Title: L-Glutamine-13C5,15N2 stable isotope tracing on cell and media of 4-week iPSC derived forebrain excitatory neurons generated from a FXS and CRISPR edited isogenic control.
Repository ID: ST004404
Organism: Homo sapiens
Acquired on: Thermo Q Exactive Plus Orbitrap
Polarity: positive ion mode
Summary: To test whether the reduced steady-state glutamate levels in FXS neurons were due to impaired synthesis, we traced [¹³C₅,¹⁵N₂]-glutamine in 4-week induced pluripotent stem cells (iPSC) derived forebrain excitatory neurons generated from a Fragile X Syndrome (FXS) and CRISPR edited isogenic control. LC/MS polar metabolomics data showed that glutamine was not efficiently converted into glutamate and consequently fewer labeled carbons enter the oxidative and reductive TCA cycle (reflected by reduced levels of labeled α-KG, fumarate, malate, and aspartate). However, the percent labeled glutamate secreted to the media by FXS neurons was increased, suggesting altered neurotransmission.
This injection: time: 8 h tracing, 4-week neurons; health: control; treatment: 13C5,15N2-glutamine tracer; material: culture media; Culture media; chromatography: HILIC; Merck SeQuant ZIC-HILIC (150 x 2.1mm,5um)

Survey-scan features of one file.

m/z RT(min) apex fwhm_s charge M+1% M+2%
144.066 6.97 2.3e5 88 - - -
103.039 6.97 1.7e5 17 - - -
246.127 6.97 1.3e5 14 - - -
436.342 6.97 6.9e4 22 - - -
180.138 6.97 6.4e4 16 - - -
168.946 6.97 6.0e4 10 - - -
271.143 6.97 5.9e4 19 - - -
200.058 6.97 5.6e4 9 - - -
398.232 6.97 5.6e4 10 - - -
177.001 6.97 5.1e4 9 - - -
186.197 6.97 4.5e4 14 - - -
203.053 6.99 7.1e5 14 - - -
102.092 6.99 4.3e5 25 - - -
165.051 6.99 1.9e5 12 - - -
105.045 6.99 1.3e5 6 - - -
371.113 6.99 1.2e5 10 - - -
144.138 6.99 1.2e5 102 - - -
181.009 6.99 1.1e5 16 - - -
122.086 6.99 8.9e4 9 - - -
123.079 6.99 7.7e4 10 - - -
179.118 6.99 7.1e4 16 - - -
406.985 6.99 6.9e4 16 - - -
181.029 6.99 5.4e4 7 - - -
173.092 7.01 5.9e5 13 - - -
163.110 7.01 4.5e5 17 - - -
124.087 7.01 3.6e5 9 - - -
220.071 7.01 1.2e5 10 - - -
166.065 7.01 8.6e4 87 - - -
84.056 7.01 7.3e4 20 - - -
290.269 7.01 6.9e4 6 - - -
286.310 7.01 6.2e4 13 - - -
98.080 7.01 5.5e4 13 - - -
226.180 7.01 5.0e4 22 - - -
162.105 7.04 8.4e5 17 - - -
175.098 7.04 8.3e4 91 - - -
219.027 7.04 6.4e4 12 - - -
167.118 7.04 4.7e4 23 - - -
116.107 7.06 2.1e5 42 - - -
179.154 7.06 7.9e4 23 - - -
115.070 7.06 7.4e4 13 - - -
292.036 7.06 6.9e4 10 - - -
251.140 7.06 5.6e4 13 - - -
174.149 7.06 4.9e4 13 - - -
174.112 7.06 4.9e4 16 - - -
102.128 7.09 5.5e5 50 - - -
267.174 7.09 5.5e5 29 1 14 -
85.077 7.09 3.0e5 90 - - -
284.197 7.09 2.5e5 10 - - -
172.133 7.09 2.2e5 110 - - -
274.187 7.09 1.8e5 17 - - -
166.098 7.09 1.4e5 33 - - -
247.129 7.09 1.3e5 16 - - -
186.160 7.09 1.1e5 17 - - -
103.087 7.09 1.1e5 71 - - -
124.042 7.09 8.9e4 19 - - -
178.108 7.09 7.8e4 32 - - -
234.185 7.09 7.2e4 17 - - -
311.269 7.09 6.0e4 14 - - -
121.975 7.09 5.8e4 24 - - -
206.067 7.09 4.7e4 30 - - -
120.048 7.09 4.4e4 13 - - -
188.107 7.09 4.0e4 9 - - -
80.948 7.11 2.7e5 34 - - -
136.087 7.11 2.2e5 105 - - -
252.144 7.11 2.0e5 65 - - -
388.342 7.11 1.1e5 97 - - -
105.045 7.11 1.1e5 20 - - -
166.046 7.11 1.1e5 19 - - -
225.991 7.11 1.1e5 13 - - -
343.161 7.11 1.0e5 13 - - -
339.264 7.11 1.0e5 81 - - -
124.112 7.11 8.0e4 37 - - -
385.129 7.13 6.8e5 9 - - -
210.017 7.13 5.3e5 12 - - -
204.009 7.13 2.2e5 10 - - -
147.022 7.13 1.5e5 10 - - -
406.132 7.13 1.5e5 16 - - -
372.319 7.13 1.5e5 107 - - -
325.052 7.13 1.3e5 10 - - -
112.076 7.13 1.2e5 66 - - -
106.053 7.13 1.1e5 97 - - -
167.053 7.13 1.0e5 6 - - -
414.177 7.13 9.6e4 7 - - -
175.108 7.13 8.3e4 29 - - -
171.070 7.13 7.7e4 9 - - -
172.169 7.13 7.5e4 20 - - -
165.113 7.13 7.4e4 92 - - -
197.129 7.13 6.9e4 20 - - -
101.060 7.13 6.8e4 33 - - -
148.043 7.13 6.4e4 17 - - -
303.137 7.13 6.4e4 16 - - -
182.118 7.13 6.3e4 12 - - -
592.801 7.13 5.6e4 27 - - -
195.088 7.13 5.2e4 14 - - -
90.092 7.16 8.4e5 14 - - -
75.027 7.16 2.3e5 10 - - -
291.022 7.16 2.2e5 10 - - -
89.051 7.16 1.2e5 22 - - -
220.133 7.16 1.1e5 95 - - -
810.132 7.16 8.8e4 9 - - -
257.153 7.16 6.2e4 7 - - -
340.099 7.16 6.2e4 12 - - -
284.961 7.16 4.4e4 9 - - -
269.040 7.18 4.5e5 10 - - -
143.045 7.18 4.0e5 7 - - -
74.024 7.18 3.0e5 12 - - -
214.099 7.18 2.1e5 27 - - -
97.040 7.18 2.0e5 10 - - -
167.050 7.18 1.5e5 12 - - -
416.193 7.18 1.1e5 9 - - -
75.056 7.18 9.7e4 120 - - -
215.094 7.18 9.5e4 23 - - -
344.091 7.18 8.4e4 9 - - -
429.207 7.18 7.1e4 16 - - -
145.050 7.18 7.1e4 33 - - -
284.164 7.18 5.3e4 9 - - -
108.056 7.18 4.6e4 19 - - -
88.113 7.20 4.9e5 23 - - -
127.050 7.20 3.3e5 13 - - -
180.087 7.20 1.6e5 19 - - -
203.103 7.20 1.5e5 13 - - -
309.042 7.20 1.3e5 12 - - -
292.115 7.20 1.1e5 10 - - -
163.133 7.20 8.3e4 52 - - -
126.895 7.20 6.8e4 16 - - -
124.898 7.20 6.2e4 12 - - -
235.092 7.20 5.8e4 7 - - -
276.144 7.23 6.9e5 14 1 14 -
98.985 7.23 1.9e5 12 - - -
212.106 7.23 1.7e5 12 - - -
140.011 7.23 1.6e5 12 - - -
328.106 7.23 1.6e5 10 - - -
173.021 7.23 1.4e5 10 - - -
146.124 7.23 1.4e5 22 - - -
146.123 7.23 1.2e5 24 - - -
156.150 7.23 5.8e4 17 - - -
289.049 7.23 5.7e4 17 - - -
237.164 7.23 5.6e4 13 - - -
168.077 7.25 7.1e5 12 1 9 -
254.069 7.25 1.4e5 9 - - -
212.104 7.25 1.3e5 14 - - -
332.118 7.25 1.2e5 9 - - -
222.098 7.25 1.1e5 19 - - -
294.118 7.25 6.6e4 10 - - -
330.129 7.25 6.3e4 13 - - -
192.087 7.25 6.0e4 14 - - -
146.126 7.25 5.2e4 13 - - -
212.116 7.25 5.0e4 10 - - -
304.087 7.28 3.4e5 14 - - -
287.060 7.28 2.7e5 16 - - -
138.055 7.28 1.7e5 27 - - -
213.094 7.28 1.5e5 27 - - -
384.150 7.28 1.2e5 19 - - -
418.209 7.28 8.4e4 9 - - -
382.064 7.28 7.7e4 10 - - -
366.139 7.28 7.4e4 14 - - -
303.090 7.28 7.3e4 12 - - -
286.064 7.28 6.3e4 13 - - -
172.043 7.28 5.2e4 14 - - -
218.103 7.28 4.0e4 9 - - -
262.128 7.30 7.4e5 16 1 22 12
266.142 7.30 1.3e5 14 - - -
83.050 7.30 1.1e5 17 - - -
186.076 7.30 9.7e4 30 - - -
401.159 7.30 7.4e4 14 - - -
663.452 7.30 4.3e4 10 - - -
251.039 7.32 6.6e4 13 - - -
81.018 7.32 4.8e4 12 - - -
158.154 7.35 7.6e5 40 - - -
111.044 7.35 1.4e5 14 - - -
147.065 7.35 1.3e5 16 - - -
150.128 7.35 1.0e5 42 - - -
373.151 7.35 8.4e4 10 - - -
322.107 7.35 7.5e4 14 - - -
99.045 7.35 5.4e4 13 - - -
127.062 7.35 4.9e4 35 - - -
499.057 7.37 8.4e5 9 - - -
336.053 7.37 7.1e5 9 - - -
285.047 7.37 6.3e5 9 - - -
177.044 7.37 6.1e5 9 - - -
497.060 7.37 6.0e5 10 - - -
448.051 7.37 5.8e5 9 - - -
179.041 7.37 5.2e5 10 - - -
342.044 7.37 4.7e5 12 - - -
391.053 7.37 4.3e5 10 - - -
442.060 7.37 3.4e5 10 - - -
503.051 7.37 2.9e5 9 - - -
707.076 7.37 2.3e5 9 - - -
129.055 7.37 2.1e5 16 - - -
181.038 7.37 1.8e5 9 - - -
165.076 7.37 1.7e5 16 - - -
552.060 7.37 1.5e5 12 1 52 82
607.060 7.37 1.4e5 12 - - -
344.041 7.37 1.3e5 10 - - -
289.041 7.37 1.3e5 9 - - -
662.061 7.37 1.1e5 6 - - -
79.229 7.37 9.0e4 7 - - -
603.066 7.37 8.8e4 9 - - -
550.063 7.37 8.0e4 10 - - -
505.048 7.37 7.7e4 9 - - -
79.451 7.37 7.3e4 7 - - -
339.048 7.37 7.0e4 7 - - -
194.010 7.37 7.0e4 14 - - -
79.007 7.37 6.4e4 7 - - -
656.068 7.37 6.1e4 6 - - -
452.045 7.37 5.8e4 6 - - -
158.981 7.37 4.7e4 17 - - -
360.140 7.37 3.9e4 9 - - -
444.057 7.40 9.0e5 10 - - -
709.073 7.40 8.4e5 10 - - -
501.054 7.40 6.4e5 10 - - -
393.050 7.40 4.7e5 10 - - -
287.044 7.40 4.0e5 10 - - -
283.050 7.40 3.2e5 10 - - -
183.086 7.40 3.2e5 16 - - -
495.063 7.40 2.6e5 10 - - -
450.048 7.40 2.3e5 9 - - -
395.048 7.40 2.0e5 12 - - -
389.056 7.40 1.9e5 10 - - -
721.055 7.40 1.6e5 9 - - -
308.091 7.40 1.4e5 22 - - -
605.063 7.40 1.3e5 10 - - -
156.984 7.40 1.3e5 23 - - -
660.064 7.40 1.2e5 9 - - -
658.066 7.40 1.1e5 10 - - -
200.008 7.40 8.5e4 23 - - -
609.057 7.40 8.1e4 9 - - -
381.150 7.40 7.6e4 14 - - -
397.044 7.40 7.2e4 7 - - -
232.044 7.40 6.6e4 6 - - -
230.046 7.40 5.9e4 6 - - -
198.011 7.42 2.3e5 22 - - -
105.045 7.42 8.9e4 13 - - -
81.034 7.42 6.1e4 13 - - -
160.061 7.42 5.9e4 9 - - -
178.071 7.44 7.5e5 10 - - -
144.066 7.44 6.0e5 51 - - -
239.139 7.44 5.6e5 34 1 14 -
162.076 7.44 2.7e5 26 - - -
302.071 7.44 2.5e5 7 - - -
347.094 7.44 1.8e5 11 - - -
264.108 7.44 1.5e5 19 - - -
179.068 7.44 1.4e5 10 - - -
97.029 7.44 9.1e4 9 - - -
256.082 7.44 7.6e4 7 - - -
365.207 7.44 7.0e4 27 - - -
148.060 7.44 7.0e4 13 - - -
113.046 7.44 6.7e4 10 - - -
152.983 7.44 4.7e4 12 - - -
292.103 7.47 6.6e5 13 1 12 -
164.029 7.47 5.1e5 16 - - -
223.119 7.47 4.7e5 131 - - -
130.050 7.47 2.4e5 20 - - -
337.160 7.47 2.1e5 7 - - -
275.089 7.47 1.9e5 10 - - -
182.033 7.47 1.4e5 26 - - -
284.134 7.47 1.3e5 17 - - -
85.029 7.47 1.1e5 42 - - -
252.108 7.47 1.1e5 6 - - -
236.150 7.47 1.1e5 13 - - -
188.092 7.47 8.4e4 27 - - -
223.075 7.47 8.1e4 22 - - -
96.922 7.47 7.9e4 30 - - -
164.930 7.47 7.6e4 45 - - -
147.076 7.47 7.3e4 32 - - -
103.087 7.47 4.6e4 13 - - -
226.108 7.49 3.6e5 11 - - -
114.055 7.49 2.8e5 27 - - -
414.178 7.49 2.5e5 6 - - -
592.300 7.49 2.3e5 14 2 81 -
174.087 7.49 2.1e5 14 - - -
355.171 7.49 2.0e5 6 - - -
314.084 7.49 1.7e5 9 - - -
198.097 7.49 1.6e5 7 - - -
289.156 7.49 1.5e5 11 - - -
349.118 7.49 1.5e5 11 - - -
191.103 7.49 1.5e5 11 - - -
293.099 7.49 8.1e4 16 - - -
267.174 7.52 6.4e5 16 - - -
304.100 7.52 3.9e5 11 - - -
307.026 7.52 3.7e5 7 - - -
354.077 7.52 2.0e5 9 - - -
247.140 7.52 1.9e5 11 - - -
124.059 7.52 1.7e5 13 - - -
311.109 7.52 1.7e5 13 - - -
149.071 7.52 1.6e5 118 - - -
284.197 7.52 1.6e5 9 - - -
428.275 7.52 1.5e5 11 - - -
229.118 7.52 1.0e5 10 - - -
233.063 7.52 1.0e5 7 - - -
164.082 7.52 9.2e4 11 - - -
122.097 7.52 8.9e4 23 - - -
332.095 7.54 8.0e5 13 - - -
406.132 7.54 3.7e5 11 - - -
260.072 7.54 3.2e5 10 - - -
393.117 7.54 2.8e5 9 - - -
112.095 7.54 1.4e5 69 - - -
106.053 7.54 9.8e4 20 - - -
274.187 7.54 9.8e4 7 - - -
383.217 7.54 7.8e4 35 - - -
173.165 7.54 6.8e4 20 - - -
146.081 7.56 4.6e5 20 - - -
194.102 7.56 3.8e5 14 - - -
124.079 7.56 3.7e5 6 - - -
261.087 7.56 3.0e5 11 - - -
286.140 7.56 2.5e5 13 - - -
246.181 7.56 1.9e5 11 - - -
193.095 7.56 1.7e5 10 - - -
199.108 7.56 1.6e5 26 - - -
333.091 7.56 1.5e5 10 - - -
177.069 7.56 1.5e5 10 - - -
285.124 7.56 1.5e5 6 - - -
455.185 7.56 8.8e4 6 - - -
175.144 7.56 7.0e4 9 - - -
407.075 7.59 3.8e5 10 - - -
416.373 7.59 2.0e5 11 - - -
124.999 7.59 1.7e5 9 - - -
148.043 7.59 1.6e5 10 - - -
383.240 7.59 1.6e5 9 - - -
116.127 7.59 1.0e5 16 - - -
76.040 7.59 9.6e4 32 - - -
336.087 7.61 8.9e5 26 - - -
89.108 7.61 3.8e5 16 - - -
139.018 7.61 3.5e5 19 - - -
190.107 7.61 3.1e5 16 - - -
235.072 7.61 2.3e5 6 - - -
176.092 7.61 2.3e5 14 - - -
142.134 7.61 2.1e5 16 - - -
132.028 7.61 1.9e5 6 - - -
602.189 7.61 1.0e5 7 - - -
159.157 7.61 1.0e5 23 - - -
385.004 7.61 9.9e4 10 - - -
97.076 7.64 7.1e5 33 - - -
390.105 7.64 6.1e5 11 - - -
365.105 7.64 5.6e5 17 - - -
258.088 7.64 4.5e5 10 - - -
314.138 7.64 4.3e5 9 - - -
143.082 7.64 3.6e5 11 - - -
244.079 7.64 3.3e5 13 - - -
260.172 7.64 2.8e5 16 - - -
501.201 7.64 2.6e5 16 - - -
308.114 7.64 2.0e5 7 - - -
251.185 7.64 1.7e5 19 - - -
383.115 7.64 1.4e5 10 - - -
326.149 7.66 5.6e5 10 - - -
161.092 7.66 4.6e5 10 - - -
306.061 7.66 2.5e5 11 - - -
335.094 7.66 2.0e5 10 - - -
121.063 7.66 2.0e5 10 - - -
77.071 7.66 1.9e5 10 - - -
370.052 7.68 4.8e5 6 - - -
195.123 7.68 2.7e5 128 - - -
399.137 7.68 2.6e5 10 - - -
468.141 7.71 5.0e5 27 - - -
338.122 7.71 4.7e5 28 - - -
204.087 7.71 1.7e5 39 - - -
353.185 7.73 7.6e5 23 - - -
124.999 7.73 4.0e5 16 - - -
491.180 7.75 3.3e5 23 - - -
213.123 7.75 2.2e5 9 - - -
526.197 7.78 7.5e5 9 - - -
297.069 7.78 5.6e5 21 - - -
165.051 7.78 3.6e5 13 - - -
397.646 7.78 2.8e5 14 - - -
91.052 7.80 7.9e5 16 - - -
87.079 7.80 7.8e5 13 - - -
115.050 7.80 7.6e5 14 - - -
284.080 7.80 6.3e5 17 - - -
72.056 7.80 6.2e5 14 - - -
269.094 7.80 5.2e5 13 - - -
258.065 7.80 3.4e5 18 - - -
73.790 7.80 3.0e5 17 - - -
131.342 7.80 2.5e5 13 - - -
686.098 7.82 7.5e5 33 - - -
258.083 7.82 6.6e5 18 - - -
258.132 7.82 5.8e5 21 - - -
87.056 7.82 3.3e5 18 - - -
98.984 7.82 2.3e5 23 - - -
96.045 7.82 2.2e5 53 - - -
361.087 7.85 3.8e5 18 - - -
129.066 7.85 3.7e5 13 - - -
469.198 7.85 2.8e5 16 - - -
125.000 7.87 8.3e5 9 - - -
445.163 7.87 4.7e5 20 - - -
71.073 7.87 2.1e5 13 - - -
221.019 7.90 8.8e5 24 - - -
298.064 7.90 3.8e5 21 - - -
132.105 7.90 3.7e5 11 - - -
283.110 7.92 5.2e5 21 - - -
124.059 7.92 4.2e5 28 - - -
94.063 7.92 2.3e5 17 - - -
132.091 7.94 8.8e5 18 - - -
154.100 7.94 7.3e5 23 - - -
169.058 7.94 2.5e5 14 - - -
192.043 7.97 6.2e5 16 - - -
218.150 7.97 5.3e5 14 - - -
198.051 7.97 4.6e5 21 - - -
405.209 7.97 3.3e5 13 - - -
111.075 7.97 2.7e5 30 - - -
82.052 7.99 4.6e5 18 - - -
